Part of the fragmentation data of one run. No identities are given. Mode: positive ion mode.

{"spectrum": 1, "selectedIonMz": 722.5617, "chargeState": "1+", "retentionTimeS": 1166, "mz": [184.0555,185.0311,186.0551,598.5654,705.4559], "y": [9999,3130,1262,1255,676]}

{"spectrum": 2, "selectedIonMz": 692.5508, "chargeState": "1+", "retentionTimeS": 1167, "mz": [184.0738,185.0774,186.0781,692.5562], "y": [9999,2494,1076,1227]}

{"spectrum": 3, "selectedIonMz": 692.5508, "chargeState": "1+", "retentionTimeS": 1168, "mz": [184.0483,185.0357,186.0337], "y": [9999,2900,1183]}

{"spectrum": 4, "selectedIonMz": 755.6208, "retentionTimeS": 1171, "mz": [184.0348,185.0359,186.0304,572.5999,695.5192,696.4776], "y": [9999,2119,831,542,935,2439]}

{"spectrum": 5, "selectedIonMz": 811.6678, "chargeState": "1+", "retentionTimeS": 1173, "mz": [184.0318,185.0665,207.9484,528.2351,529.3098,714.7017,725.5500,753.5612,754.4757,794.6558], "y": [2514,712,562,928,825,1210,457,9999,434,753]}

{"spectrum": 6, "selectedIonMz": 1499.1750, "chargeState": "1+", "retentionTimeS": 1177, "mz": [746.5375,752.8937,753.6131,760.5070,767.6211,929.6331,936.6814,1440.2842], "y": [9999,1131,9828,1505,1456,713,576,498]}

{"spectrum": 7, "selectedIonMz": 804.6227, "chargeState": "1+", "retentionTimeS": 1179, "mz": [97.1013,146.9829,184.0733,311.1660,427.2871,573.7595,599.2709,605.5520,663.5345], "y": [420,433,9999,413,403,435,482,1482,1014]}

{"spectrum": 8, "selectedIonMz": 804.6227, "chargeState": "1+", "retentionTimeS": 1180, "mz": [184.1133,605.6274,619.6894,631.6674,663.5981,745.6498,746.6650], "y": [596,9999,715,1874,3571,1191,9315]}

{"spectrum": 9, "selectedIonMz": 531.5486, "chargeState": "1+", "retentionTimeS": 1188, "mz": [105.0011,259.3126,271.3131,289.3240], "y": [572,1395,9999,1799]}

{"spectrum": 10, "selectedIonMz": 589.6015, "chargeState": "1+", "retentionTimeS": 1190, "mz": [135.1439,222.9983,251.1631,306.8380,320.8976,339.3303,513.6699,514.5637,531.5009,578.1317], "y": [600,442,1520,676,1058,742,3786,731,9999,554]}

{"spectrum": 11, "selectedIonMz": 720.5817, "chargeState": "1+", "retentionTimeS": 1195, "mz": [184.0735,185.0771,186.0779], "y": [9999,2610,1160]}

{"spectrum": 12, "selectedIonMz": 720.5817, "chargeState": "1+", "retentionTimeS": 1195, "mz": [184.0552,185.0639,186.0904,677.5615], "y": [9999,2805,1302,406]}

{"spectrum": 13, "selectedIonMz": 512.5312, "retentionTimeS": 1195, "mz": [242.2466,258.3055,270.3064,271.3119,288.3166,289.3230,494.5190,495.5213,512.5334], "y": [851,1030,9999,2318,3054,3486,679,401,3115]}

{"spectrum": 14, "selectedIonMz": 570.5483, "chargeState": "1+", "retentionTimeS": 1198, "mz": [121.1179,123.1060,135.1774,137.1018,149.0724,225.1921,271.3083,272.3264,328.3502,496.5182], "y": [568,517,1221,525,792,4480,477,9999,951,1433]}

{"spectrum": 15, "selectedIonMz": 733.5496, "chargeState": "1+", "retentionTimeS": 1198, "mz": [120.9663,145.9980,164.0086,184.0736,448.2822,570.5482,592.5301,690.5070,733.5495], "y": [4880,565,9999,1462,681,7563,7699,2324,682]}

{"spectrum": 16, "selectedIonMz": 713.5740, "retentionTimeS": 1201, "mz": [570.5629,571.5931,572.5779], "y": [1045,1540,9999]}

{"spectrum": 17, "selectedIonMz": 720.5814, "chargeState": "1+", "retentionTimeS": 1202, "mz": [184.0737,185.0773,186.0781], "y": [9999,2524,1139]}

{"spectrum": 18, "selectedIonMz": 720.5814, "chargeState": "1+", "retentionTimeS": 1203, "mz": [184.0411,185.0142,186.0201], "y": [9999,3391,1384]}

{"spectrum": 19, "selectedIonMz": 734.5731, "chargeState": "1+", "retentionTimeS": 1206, "mz": [184.0641,185.0652,593.6069,594.6331,611.5983,691.6091,692.5906], "y": [9999,1533,1161,851,1241,2646,2610]}

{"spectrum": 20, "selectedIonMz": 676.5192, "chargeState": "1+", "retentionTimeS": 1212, "mz": [266.2847,267.2878,311.2584,312.2618,313.2647,364.2625,365.2652,366.2683,535.5110], "y": [519,804,5947,9999,5673,764,1377,809,897]}

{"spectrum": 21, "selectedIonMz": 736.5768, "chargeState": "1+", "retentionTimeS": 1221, "mz": [184.0739,185.0775,186.0782], "y": [9999,2502,1002]}

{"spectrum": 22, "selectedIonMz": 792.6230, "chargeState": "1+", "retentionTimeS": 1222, "mz": [184.0737,262.2533,651.5336], "y": [9999,1111,1038]}

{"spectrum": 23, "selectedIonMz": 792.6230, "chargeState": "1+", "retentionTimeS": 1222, "mz": [184.0300,262.2635,605.6442,606.6255,607.5822,612.5521,651.5591,733.5490,734.5601,774.6675], "y": [2098,925,466,743,4025,943,9999,1637,6904,672]}

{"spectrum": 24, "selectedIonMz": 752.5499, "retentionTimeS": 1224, "mz": [364.3208,365.3306,366.3510,387.3519,388.3365,389.3643,390.3082,391.3574,392.3370,734.6163], "y": [7016,9999,4431,2754,5356,4272,3000,4240,1800,5190]}

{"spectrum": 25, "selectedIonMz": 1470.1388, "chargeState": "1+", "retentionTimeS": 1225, "mz": [734.5247,735.5805,736.5649,748.5756,749.5918,750.6017,918.6213,919.6952,1411.1544], "y": [6147,9999,5561,753,1575,718,725,479,514]}

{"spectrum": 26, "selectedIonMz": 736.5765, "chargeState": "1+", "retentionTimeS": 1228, "mz": [184.0735,185.0771,186.0779], "y": [9999,2719,1110]}

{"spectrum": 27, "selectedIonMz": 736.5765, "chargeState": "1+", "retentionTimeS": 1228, "mz": [184.0564,185.0333,186.0813], "y": [9999,2734,1317]}

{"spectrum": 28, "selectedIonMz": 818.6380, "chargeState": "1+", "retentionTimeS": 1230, "mz": [184.0081,578.4337,633.6000,677.5836,758.7478,759.9783,760.6057], "y": [9999,1236,406,1433,553,1260,9076]}

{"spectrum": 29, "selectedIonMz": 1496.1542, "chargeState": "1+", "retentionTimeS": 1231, "mz": [734.6388,735.6813,736.6562,748.6412,749.7330,760.6429,761.6627,762.6761,775.6908,1437.2616], "y": [6220,8388,4965,975,1312,5986,9999,5112,1272,1011]}

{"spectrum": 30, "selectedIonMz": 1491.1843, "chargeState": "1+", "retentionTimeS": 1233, "mz": [730.7618,731.6688,745.6262,760.6053,774.6050,943.6190], "y": [944,4965,460,8412,895,9999]}

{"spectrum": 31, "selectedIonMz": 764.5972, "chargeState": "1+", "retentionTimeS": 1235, "mz": [184.0739,185.0775,186.0782,187.0817], "y": [9999,4846,4592,1087]}

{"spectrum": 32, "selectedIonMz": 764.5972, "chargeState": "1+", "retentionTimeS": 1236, "mz": [183.9868,185.0274,186.0074,187.0218], "y": [9999,5302,5473,1758]}

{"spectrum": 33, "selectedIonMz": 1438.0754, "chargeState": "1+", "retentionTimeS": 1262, "mz": [577.5385,578.5213,579.5824,690.5497,719.4641,861.6333,1420.1747], "y": [3559,3901,4123,2776,9999,6137,824]}

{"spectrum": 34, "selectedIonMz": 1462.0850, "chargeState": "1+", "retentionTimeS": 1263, "mz": [577.6914,598.2512,603.5650,718.6260,744.5685,1162.7533,1401.4778], "y": [9999,1816,3232,593,4340,951,3547]}

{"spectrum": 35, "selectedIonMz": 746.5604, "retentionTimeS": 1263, "mz": [176.9925,184.0736,185.0771,570.5466,592.5300,605.5433], "y": [6093,9999,1052,1742,1770,2966]}

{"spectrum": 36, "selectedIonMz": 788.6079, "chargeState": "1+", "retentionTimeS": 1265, "mz": [184.0336,185.0209,185.9978,506.2363], "y": [9999,2416,550,730]}

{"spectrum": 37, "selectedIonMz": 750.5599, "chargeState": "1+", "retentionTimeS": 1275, "mz": [146.9822,164.0089,184.0737,185.0773,186.0782,359.2574,626.5229], "y": [837,416,9999,2114,666,405,405]}

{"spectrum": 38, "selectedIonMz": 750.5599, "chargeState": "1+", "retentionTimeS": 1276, "mz": [184.0197,185.0700,364.2660,387.3111,392.2961,625.5323,626.5231,663.4517,706.4887,707.5350], "y": [9999,1503,1826,1222,4119,3871,7317,2441,4522,4017]}

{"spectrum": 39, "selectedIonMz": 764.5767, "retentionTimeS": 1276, "mz": [102.1278,184.0736,280.3003,361.2743,378.2771,387.2898,404.2923], "y": [4553,2001,582,2091,1826,9999,665]}

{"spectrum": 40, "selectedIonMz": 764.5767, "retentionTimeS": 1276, "mz": [184.1132,361.2814,378.3156,387.2997,404.3337,663.4979,746.5793], "y": [515,897,9999,5229,3999,447,2313]}

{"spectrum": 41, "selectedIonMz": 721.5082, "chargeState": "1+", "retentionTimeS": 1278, "mz": [184.1149,185.1248,186.1891,580.7428], "y": [9999,1065,445,1061]}

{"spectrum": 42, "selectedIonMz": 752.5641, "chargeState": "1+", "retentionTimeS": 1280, "mz": [363.3582,364.3292,389.4319,390.3603,611.5517,693.5815,734.6203], "y": [3679,2549,1650,9999,3891,428,1814]}

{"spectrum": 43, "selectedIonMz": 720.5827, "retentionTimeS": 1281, "mz": [184.0629,185.0735,186.0650,579.5643], "y": [9999,2695,1064,831]}

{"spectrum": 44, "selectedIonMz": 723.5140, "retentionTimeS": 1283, "mz": [120.9662,133.0854,146.9821,184.0734,185.0775,186.0779,577.5203,599.5008,603.5352,625.5170], "y": [2224,1297,5737,5302,2348,3510,2710,4235,7485,9999]}

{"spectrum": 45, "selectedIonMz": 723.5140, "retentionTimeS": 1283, "mz": [184.0926,186.1463,599.5819,603.7215,625.6057,663.3937,664.5159,705.5293,706.6298], "y": [784,507,4675,1819,9999,602,2705,500,2052]}

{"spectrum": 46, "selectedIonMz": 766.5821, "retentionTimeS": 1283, "mz": [120.9662,146.9820,164.0085,279.2684,561.5250,583.5062,603.5352,625.5172,707.4992,723.4941], "y": [3034,2981,9999,508,1102,767,5732,9423,6923,4665]}

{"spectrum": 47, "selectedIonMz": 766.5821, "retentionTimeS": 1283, "mz": [163.9616,625.5513,643.6999,707.5356,723.4734], "y": [409,3830,447,9999,7826]}

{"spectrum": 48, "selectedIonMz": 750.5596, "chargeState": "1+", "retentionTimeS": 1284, "mz": [184.0547,185.1486,186.1078,390.4517,392.4615,462.3975,603.7072,626.6473,663.5399,707.6349], "y": [9999,1451,1045,1016,1454,789,635,1833,3610,1300]}

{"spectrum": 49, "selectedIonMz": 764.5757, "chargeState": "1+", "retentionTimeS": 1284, "mz": [95.0861,102.1279,184.0737,185.0769,280.3017,378.2767,387.2899], "y": [427,9999,4179,760,430,885,5410]}

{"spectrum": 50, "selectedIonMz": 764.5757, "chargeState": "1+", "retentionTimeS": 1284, "mz": [184.1503,378.3077,387.3019,404.2903,406.3256,623.4902,640.6308,663.6261,746.5603], "y": [986,9999,5859,1158,641,454,717,627,1721]}

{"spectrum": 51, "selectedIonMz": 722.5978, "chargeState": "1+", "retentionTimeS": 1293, "mz": [184.0739,185.0775,186.0782], "y": [9999,2605,1102]}

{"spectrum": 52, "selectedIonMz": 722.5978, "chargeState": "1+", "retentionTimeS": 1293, "mz": [184.0995,185.0850,186.0986], "y": [9999,2593,1135]}

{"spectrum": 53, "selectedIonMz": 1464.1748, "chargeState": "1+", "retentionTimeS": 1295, "mz": [720.5759,734.6349,743.7584,744.6223,758.6098,927.6630,1405.1162], "y": [9999,900,558,6225,1088,656,460]}

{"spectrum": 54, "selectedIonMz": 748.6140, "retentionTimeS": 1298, "mz": [184.0510,185.0653,186.0417,607.6664,705.5303], "y": [9999,2440,984,951,6703]}

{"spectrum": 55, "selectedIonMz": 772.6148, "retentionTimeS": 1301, "mz": [184.0308,185.0496,712.5900], "y": [9999,1237,2153]}

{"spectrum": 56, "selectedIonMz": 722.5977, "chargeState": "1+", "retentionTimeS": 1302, "mz": [184.0738,185.0773,186.0782], "y": [9999,2639,1069]}

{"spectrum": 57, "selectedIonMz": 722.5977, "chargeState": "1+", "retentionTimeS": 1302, "mz": [184.0303,185.0217,185.9988,705.5272], "y": [9999,3340,1343,751]}

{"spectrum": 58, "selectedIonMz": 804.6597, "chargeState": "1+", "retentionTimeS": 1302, "mz": [120.9664,146.9819,164.0087,184.0736,185.0767,186.0782,641.5477,663.5327,745.5147,761.5099], "y": [3281,2900,5278,9999,2829,2038,2768,9462,2209,2007]}

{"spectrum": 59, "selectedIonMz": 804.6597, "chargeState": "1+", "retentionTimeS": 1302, "mz": [418.3709,419.3506,420.4398,605.6395,619.5695,663.5737,745.5731,746.5557,761.4665,768.6332], "y": [2286,4235,1810,2817,3591,8837,7831,2275,9999,1355]}

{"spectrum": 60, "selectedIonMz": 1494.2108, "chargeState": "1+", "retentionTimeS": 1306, "mz": [746.0137,746.6668,747.6069,748.5856,760.5856,761.6359,762.6531,929.5857,930.6088,1435.2549], "y": [659,5161,9999,4743,744,1448,910,470,849,505]}

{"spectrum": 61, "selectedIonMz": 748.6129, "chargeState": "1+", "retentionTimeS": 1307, "mz": [184.0528,185.0613,186.0663], "y": [9999,2457,1104]}

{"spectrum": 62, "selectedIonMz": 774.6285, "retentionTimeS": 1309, "mz": [184.0352,185.0366,186.0729,731.5456], "y": [9999,1943,499,1489]}

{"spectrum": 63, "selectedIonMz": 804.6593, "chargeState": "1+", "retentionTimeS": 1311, "mz": [390.2673,415.3307,663.6705,786.6561], "y": [9999,5195,616,1409]}

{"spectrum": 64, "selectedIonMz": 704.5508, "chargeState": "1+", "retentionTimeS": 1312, "mz": [184.0737,266.2836,267.2873,313.2734,314.2771,339.2898,340.2934,341.2961,364.2634,365.2643], "y": [857,1222,1010,723,988,5903,9999,6620,954,1399]}

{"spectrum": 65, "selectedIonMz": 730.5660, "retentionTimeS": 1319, "mz": [184.0735,292.3019,293.3042,339.2900,340.2935,341.2963,390.2770,391.2800,392.2837,712.5612], "y": [1434,404,611,6391,9999,6357,874,1620,900,496]}

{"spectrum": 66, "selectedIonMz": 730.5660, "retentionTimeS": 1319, "mz": [339.3568,340.3673,341.3508,390.3226,391.3527,392.3282,712.6532], "y": [1753,2878,1583,5815,9999,6284,2707]}

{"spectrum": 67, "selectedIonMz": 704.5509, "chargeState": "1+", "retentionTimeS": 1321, "mz": [184.0739,267.2871,311.2591,312.2617,313.2652,339.2900,340.2932,341.2961,365.2645,563.5400], "y": [1432,1155,1836,2140,1086,6410,9999,6518,1456,1360]}

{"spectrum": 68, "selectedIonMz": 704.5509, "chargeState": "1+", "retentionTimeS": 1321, "mz": [339.3017,340.3407,341.3410,364.3095,365.3042,366.2955,393.3210,394.3091,563.5446,686.5972], "y": [1176,1703,1222,3693,5004,3022,1244,1145,9999,1926]}

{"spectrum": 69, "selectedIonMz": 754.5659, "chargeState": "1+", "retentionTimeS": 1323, "mz": [361.2614,362.2767,363.2924,392.2844,393.3198,394.3068,613.6307,695.5394,711.5215,736.6050], "y": [1771,2912,1782,6059,9999,5805,644,696,502,3103]}

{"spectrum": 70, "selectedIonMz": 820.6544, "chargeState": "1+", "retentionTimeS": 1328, "mz": [184.1080,478.4492,504.4709,635.6685,678.2222,679.7385,760.6111,761.6480,762.6812,802.8159], "y": [1057,826,1056,685,683,1254,868,5317,9999,486]}

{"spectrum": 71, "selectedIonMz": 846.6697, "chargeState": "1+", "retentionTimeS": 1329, "mz": [184.0416,578.4784,661.7708,786.5079,787.7559,788.6573], "y": [3061,511,1422,847,929,9999]}

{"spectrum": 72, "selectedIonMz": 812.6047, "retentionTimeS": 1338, "mz": [627.6475,628.6005,629.5890,752.4014,753.3489,754.0046], "y": [460,2656,859,8910,9999,2396]}

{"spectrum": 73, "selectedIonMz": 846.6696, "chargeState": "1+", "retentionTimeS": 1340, "mz": [661.7119,705.6238,786.7132,788.6165], "y": [2685,9999,942,9467]}

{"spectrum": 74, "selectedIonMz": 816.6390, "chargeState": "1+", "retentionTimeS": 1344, "mz": [184.0162,185.0092], "y": [9999,1590]}

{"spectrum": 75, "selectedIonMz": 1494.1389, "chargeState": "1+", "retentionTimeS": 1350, "mz": [605.7316,606.7372,607.4824,746.6455,747.5405,748.9633], "y": [4262,6327,400,9999,793,4782]}

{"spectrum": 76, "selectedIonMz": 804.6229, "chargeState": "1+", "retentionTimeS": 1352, "mz": [184.0738,185.0774,186.0785,413.3059,605.5511], "y": [9999,1915,566,1136,685]}

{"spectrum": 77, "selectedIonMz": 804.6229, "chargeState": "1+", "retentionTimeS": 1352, "mz": [184.0432,392.3097,413.3234,605.6154,745.7117,746.5765,786.6243], "y": [1384,3742,1842,2355,2998,9999,686]}

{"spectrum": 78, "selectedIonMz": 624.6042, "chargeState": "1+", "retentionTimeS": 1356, "mz": [283.2512,295.0235,297.2841,311.3312,338.4121,340.4144,548.6084,566.4980,606.5031,615.6206], "y": [6908,2571,8051,1478,4367,3872,7304,9999,1629,2473]}

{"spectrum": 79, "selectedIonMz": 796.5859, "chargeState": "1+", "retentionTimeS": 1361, "mz": [184.0136,654.6918,655.6108,736.5725,737.5625,752.5307,753.5311], "y": [881,770,9999,483,635,1052,585]}

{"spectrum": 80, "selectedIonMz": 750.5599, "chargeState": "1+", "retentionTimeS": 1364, "mz": [120.9666,164.0085,184.0737,185.0773,186.0779,609.5198,707.4987], "y": [827,1340,9999,2807,997,522,1348]}

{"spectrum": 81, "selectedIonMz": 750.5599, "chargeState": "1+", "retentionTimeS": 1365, "mz": [184.0002,185.0849,186.1120,364.2811,609.5782,625.6566,626.5991,663.5800,707.4841,732.6415], "y": [6347,2037,705,646,1648,984,1426,483,9999,746]}

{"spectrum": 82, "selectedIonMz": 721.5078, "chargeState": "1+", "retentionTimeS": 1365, "mz": [95.0857,120.9663,184.0737,185.0777,279.2674], "y": [417,562,9999,1924,421]}

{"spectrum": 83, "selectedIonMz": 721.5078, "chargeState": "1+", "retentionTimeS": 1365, "mz": [184.0546,185.0843,481.2813,578.7192,580.4854,597.4696,601.0565,601.6813,623.5847,703.6902], "y": [9999,1000,3701,1203,5517,2169,992,3720,9740,1137]}

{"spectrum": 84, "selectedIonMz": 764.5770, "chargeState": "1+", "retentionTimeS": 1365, "mz": [120.9663,164.0086,184.0736,250.2534,262.2535,264.2690,280.2641,586.5927,623.5388,721.5156], "y": [807,1409,761,1067,9999,453,991,434,524,1401]}

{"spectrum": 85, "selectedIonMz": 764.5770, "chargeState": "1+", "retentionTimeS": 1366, "mz": [184.0442,262.2474,386.2692,572.5952,584.5638,586.6469,602.6147,623.6847,639.6505,721.5276], "y": [496,6484,462,483,9999,1612,3354,696,909,9096]}

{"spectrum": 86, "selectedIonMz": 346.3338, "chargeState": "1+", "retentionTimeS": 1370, "mz": [83.0816,121.0553,135.0508,149.0894,163.1059,172.2183,253.2512,254.2657,271.3116,272.2652], "y": [835,2254,2401,1581,801,724,923,5507,1609,9999]}

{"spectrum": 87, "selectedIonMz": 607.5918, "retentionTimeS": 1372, "mz": [159.0857,184.9827,205.0383,439.2025,495.2666,551.3297], "y": [416,410,467,1442,9999,4553]}

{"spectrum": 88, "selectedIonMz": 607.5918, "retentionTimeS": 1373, "mz": [299.3306,300.2897,301.3264,346.3309,347.3700,348.4255,495.4012,551.3505,572.6509,590.5952], "y": [1710,2474,1808,1772,2761,2534,1661,9999,9779,8817]}

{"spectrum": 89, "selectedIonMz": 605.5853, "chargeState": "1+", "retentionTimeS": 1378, "mz": [299.3716,341.3742,346.3889,569.6855,570.7357,575.7791,586.6615,587.7246,588.6130,589.4615], "y": [9999,787,7275,726,9032,750,1709,4084,6845,428]}

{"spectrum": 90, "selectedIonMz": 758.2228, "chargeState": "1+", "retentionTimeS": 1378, "mz": [149.0452,167.0558,221.0848,225.0434,239.0953,281.0515,299.0623,355.0703,359.0290,415.0374], "y": [4658,2466,2937,3078,2741,3803,9999,3796,7289,5019]}

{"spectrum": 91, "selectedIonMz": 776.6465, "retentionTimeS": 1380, "mz": [164.0086,184.0737,185.0773,186.0781,733.5154], "y": [494,9999,2054,769,1118]}

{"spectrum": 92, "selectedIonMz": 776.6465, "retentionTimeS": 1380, "mz": [184.0219,185.0172,186.0462,414.3972,635.6342,733.5271], "y": [9999,2023,485,453,1193,7372]}

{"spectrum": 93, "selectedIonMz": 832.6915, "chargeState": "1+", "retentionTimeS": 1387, "mz": [167.9808,184.0736,415.3249,523.3288,774.5394], "y": [580,2651,623,508,9999]}

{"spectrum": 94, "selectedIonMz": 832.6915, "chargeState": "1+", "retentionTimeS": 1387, "mz": [418.2977,647.7255,691.7408,730.7881,731.6139,769.6732,773.7322,774.6138,775.6162,788.6891], "y": [522,843,996,948,2473,457,612,9999,1285,505]}

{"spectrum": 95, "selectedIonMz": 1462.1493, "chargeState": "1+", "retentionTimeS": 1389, "mz": [814.5171,827.5677,837.4037,939.9076,1174.7557,1203.2600,1342.4263,1400.9375,1443.9502,1444.6428], "y": [2751,9330,7541,3020,2974,6342,3964,8087,9999,3434]}

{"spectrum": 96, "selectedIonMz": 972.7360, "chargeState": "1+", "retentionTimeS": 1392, "mz": [630.7490,636.3803,698.7828,890.5377,896.7974,904.6287,912.8113,914.6837,954.7016,972.7458], "y": [1324,514,563,1279,529,650,872,1228,7238,9999]}

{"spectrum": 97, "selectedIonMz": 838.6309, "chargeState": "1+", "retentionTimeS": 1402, "mz": [146.9822,633.5831,652.6021,653.6055,654.6085,655.5593,778.6010,779.5562,838.6319], "y": [9999,4111,498,1634,5659,5737,2661,2450,1066]}

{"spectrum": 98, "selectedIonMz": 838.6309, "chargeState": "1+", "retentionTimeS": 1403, "mz": [655.6923,777.7475,778.9780,779.9510], "y": [1527,1015,9999,8847]}

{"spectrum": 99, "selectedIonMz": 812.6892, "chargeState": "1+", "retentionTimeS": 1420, "mz": [120.9662,146.9824,184.0736,207.9990,264.2682,265.2720,266.9341,297.0750,324.0647,753.5730], "y": [1124,2002,9999,4292,2167,1532,580,811,856,1081]}

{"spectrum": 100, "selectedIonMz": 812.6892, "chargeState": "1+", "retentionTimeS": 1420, "mz": [184.0146,632.6750,671.6810,752.6837,753.6707,769.5405,794.6523], "y": [833,1136,1102,1376,2671,758,9999]}

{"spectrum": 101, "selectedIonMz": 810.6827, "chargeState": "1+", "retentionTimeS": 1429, "mz": [146.9820,164.0089,184.0736,262.2530,605.5458,627.5300,627.6100,647.5976,669.5807,751.5733], "y": [9999,1921,4592,4770,3352,3298,4182,2585,1586,3835]}

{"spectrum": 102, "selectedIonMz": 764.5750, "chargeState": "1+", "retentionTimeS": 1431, "mz": [485.2470,617.5532,618.6040,623.6931,639.6373,640.5873,666.6215,704.7894,745.6415,746.5417], "y": [2014,3635,4519,2445,6035,9999,766,973,3049,5566]}

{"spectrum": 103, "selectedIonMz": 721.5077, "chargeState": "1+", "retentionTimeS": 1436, "mz": [184.0506,184.9494,437.2725,597.5259,623.7448,660.9774,661.8745,663.3950,702.6986,703.6494], "y": [9999,2271,4767,4250,3287,2402,2607,3781,4597,3183]}

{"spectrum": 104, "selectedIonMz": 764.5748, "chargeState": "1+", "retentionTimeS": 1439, "mz": [146.9821,600.6081,640.6014], "y": [3081,407,9999]}

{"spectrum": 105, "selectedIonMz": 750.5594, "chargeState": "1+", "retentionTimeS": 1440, "mz": [184.0810,387.4019,390.2551,625.9084,626.6984,630.7985,663.4619,692.5808,707.5884,732.5493], "y": [3338,1113,945,3022,9999,900,2251,3457,3511,3382]}

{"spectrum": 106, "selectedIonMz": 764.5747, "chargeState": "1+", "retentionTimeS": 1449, "mz": [623.6050,640.6328,643.6418,644.7116,665.6354,666.6064,721.1470,721.7695,745.6521,746.6225], "y": [2754,9999,2805,4721,4333,6830,1549,4431,3513,5888]}

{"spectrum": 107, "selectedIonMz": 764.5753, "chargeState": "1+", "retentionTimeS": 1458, "mz": [495.3849,496.3597,623.6161,640.6406,643.6691,644.6127,665.6234,666.5420,745.5979,746.6165], "y": [4066,2109,3219,7213,2104,4487,4879,9264,5958,9999]}

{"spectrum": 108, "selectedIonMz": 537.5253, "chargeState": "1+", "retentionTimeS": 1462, "mz": [113.1356,137.1672,141.1651,155.0952,169.1921,225.1797,239.2940,263.3108,281.2256,297.3234], "y": [878,1019,2434,3051,2080,4848,2649,3925,9999,4096]}

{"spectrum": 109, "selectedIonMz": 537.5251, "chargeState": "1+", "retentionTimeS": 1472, "mz": [141.1326,155.0708,169.2139,225.2073,239.2321,257.2837,263.2397,281.2747,519.8017,537.5287], "y": [1728,2693,1473,3344,1632,1100,1930,9999,1953,2741]}

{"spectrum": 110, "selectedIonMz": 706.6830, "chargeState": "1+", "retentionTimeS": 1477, "mz": [184.1447,339.2425,414.4184,433.3419,547.6665,579.4042,580.4431,630.7974,648.7156,688.6354], "y": [4615,2001,4518,2239,1968,3690,3918,9999,5619,9230]}

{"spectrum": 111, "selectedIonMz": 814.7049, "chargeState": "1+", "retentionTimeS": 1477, "mz": [184.0737,185.0767,264.2684,265.2729,266.2776,324.0595,635.5813,637.0090,648.8229,746.1977], "y": [9999,610,3396,1854,713,771,472,513,444,457]}

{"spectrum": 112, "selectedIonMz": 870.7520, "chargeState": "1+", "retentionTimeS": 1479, "mz": [183.9888,632.6151,650.6298,794.6363,811.7145,812.6721], "y": [2003,1855,885,9999,948,3181]}

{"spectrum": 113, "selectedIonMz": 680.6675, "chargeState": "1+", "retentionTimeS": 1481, "mz": [331.3714,368.2419,383.3573,425.2149,465.2257,604.6954,608.5085,622.4548,662.6192,663.5784], "y": [1224,1558,1118,1869,1374,7839,1396,6525,9999,7355]}

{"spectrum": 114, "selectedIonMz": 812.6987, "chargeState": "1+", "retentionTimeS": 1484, "mz": [120.9659,146.9826,164.0097,184.0733,207.9984,264.2691,605.5512,627.5359,649.6172,671.6010], "y": [2201,1037,1892,3342,9999,2040,2746,869,2341,1459]}

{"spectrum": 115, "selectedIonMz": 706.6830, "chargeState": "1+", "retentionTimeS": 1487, "mz": [94.9539,184.0737,206.9395,357.3576,382.8835,412.3052,540.3672,545.3428,584.5363,631.1981], "y": [597,9999,573,1147,616,593,561,592,562,673]}

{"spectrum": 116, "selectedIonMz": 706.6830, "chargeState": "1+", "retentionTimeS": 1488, "mz": [184.0166,356.3552,440.4819,454.2927,579.5721,580.4467,630.6970,635.6642,646.5311,688.7279], "y": [6244,3070,2172,1608,2005,5679,1811,1551,3723,9999]}

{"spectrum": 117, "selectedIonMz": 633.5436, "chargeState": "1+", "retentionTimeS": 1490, "mz": [250.2536,251.2570,262.2535,263.2568,264.2601,265.2729,280.2638,281.2675,282.2705,633.5439], "y": [164,210,1330,2014,812,139,262,450,133,9999]}

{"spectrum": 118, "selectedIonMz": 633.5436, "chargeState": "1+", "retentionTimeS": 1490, "mz": [262.2266,263.2275,264.2321,349.3261,602.5870,614.5789,615.6384], "y": [3609,4333,2963,407,1820,9999,3185]}

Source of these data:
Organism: Homo sapiens
Instrument: LTQ Orbitrap Velos
Run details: treatment: viral protein orf7b plasmid; material: cells; time: 48 h; strain: HEK293T
Data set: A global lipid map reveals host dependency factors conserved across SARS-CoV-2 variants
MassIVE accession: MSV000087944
